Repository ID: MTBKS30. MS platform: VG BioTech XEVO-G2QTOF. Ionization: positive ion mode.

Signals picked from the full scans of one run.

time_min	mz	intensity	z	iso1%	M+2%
0.07	141.959	9.6e1	-	-	-
0.13	141.955	2.5e1	-	-	-
0.23	97.968	6.0e1	-	-	-
0.29	97.969	6.8e1	-	-	-
0.40	97.969	1.3e2	-	-	-
0.44	97.969	1.4e2	-	-	-
0.61	141.955	5.1e1	-	-	-
0.65	97.971	8.3e1	-	-	-
0.94	124.113	2.1e2	-	-	-
0.96	142.123	1.3e3	-	-	-
0.97	144.101	5.6e1	-	-	-
1.25	201.956	1.5e2	-	-	-
2.11	605.232	2.4e2	-	-	-
2.27	120.080	4.7e2	-	-	-
2.27	103.052	5.6e1	-	-	-
2.31	120.085	1.7e2	-	-	-
2.80	146.060	1.3e2	-	-	-
2.80	118.068	2.2e1	-	-	-
2.81	188.070	2.4e2	-	-	-
2.87	163.038	2.7e2	-	-	-
3.07	117.033	3.5e2	-	-	-
3.08	355.105	4.3e2	-	-	-
3.08	163.039	8.4e3	1	10	-
3.08	146.031	1.1e2	-	-	-
3.10	135.044	6.0e2	-	-	-
3.10	89.038	1.6e2	-	-	-
3.10	135.049	2.8e2	-	-	-
3.12	165.046	1.3e2	-	-	-
4.08	257.050	1.1e2	-	-	-
4.08	85.031	4.2e1	-	-	-
4.09	303.051	2.5e3	-	-	-
4.09	127.039	4.2e1	-	-	-
4.30	511.205	3.8e1	-	-	-
4.38	98.096	2.0e2	-	-	-
4.39	435.366	2.9e2	-	-	-
4.39	416.357	7.2e1	-	-	-
4.49	431.312	1.9e2	-	-	-
4.55	289.220	6.1e2	-	-	-
4.55	595.387	1.3e3	1	31	-
4.55	253.200	7.9e1	-	-	-
4.56	271.205	1.4e2	-	-	-
4.57	161.130	1.1e2	-	-	-
4.66	632.214	3.5e2	-	-	-
4.97	579.399	6.3e1	-	-	-
5.06	579.387	2.1e2	-	-	-
5.06	273.221	1.4e2	-	-	-
5.06	273.231	6.3e1	-	-	-
5.21	491.177	2.6e2	-	-	-
5.28	509.180	5.1e2	-	-	-
5.28	510.176	1.5e2	-	-	-
5.29	510.188	1.6e2	-	-	-
5.30	510.165	5.3e1	-	-	-
5.33	465.186	4.3e1	-	-	-
5.35	591.153	5.9e2	1	31	-
5.35	493.192	2.1e2	1	33	-
5.36	493.200	1.0e2	-	-	-
5.39	511.204	6.8e1	-	-	-
5.56	625.156	2.7e2	1	27	-
5.57	481.191	6.6e1	-	-	-
5.57	509.182	1.1e2	-	-	-
5.72	463.177	6.3e1	-	-	-
5.72	511.192	8.5e1	-	-	-
5.85	531.204	1.1e2	-	-	-
5.92	483.205	6.7e2	1	44	-
5.94	484.217	1.4e2	-	-	-
5.94	484.187	1.2e2	-	-	-
5.96	483.188	2.4e2	-	-	-
6.05	570.243	7.7e1	-	-	-
6.25	493.184	8.1e1	-	-	-
6.64	527.191	4.9e2	-	-	-
6.64	509.173	1.0e2	-	-	-
10.86	283.260	6.4e1	-	-	-
11.05	147.932	3.7e2	-	-	-
11.10	106.907	6.7e1	-	-	-
11.37	102.129	6.5e1	-	-	-
11.91	147.932	2.4e2	-	-	-
11.94	106.904	8.0e1	-	-	-
12.10	105.954	3.6e1	-	-	-
12.71	105.954	3.4e1	-	-	-
13.12	97.968	2.3e1	-	-	-
13.27	141.952	7.0e1	-	-	-
13.41	141.957	7.5e1	-	-	-
13.43	96.960	4.6e1	-	-	-
13.50	141.960	1.0e2	-	-	-
13.55	100.932	4.0e1	-	-	-
13.68	97.968	2.3e2	-	-	-
13.79	95.974	4.1e1	-	-	-
13.84	98.970	5.1e1	-	-	-
13.95	97.968	1.3e2	-	-	-
14.02	100.932	5.2e1	-	-	-
14.06	97.972	1.3e2	-	-	-
14.09	141.961	4.7e1	-	-	-
14.15	141.957	1.2e2	-	-	-
14.25	97.964	4.1e1	-	-	-
14.30	97.968	1.4e2	-	-	-
14.38	141.962	3.5e1	-	-	-
14.50	97.970	1.5e2	-	-	-
14.55	97.968	1.6e2	-	-	-
14.66	141.958	8.0e1	-	-	-
14.68	97.965	7.1e1	-	-	-
14.80	97.969	1.2e2	-	-	-
14.96	97.971	7.3e1	-	-	-
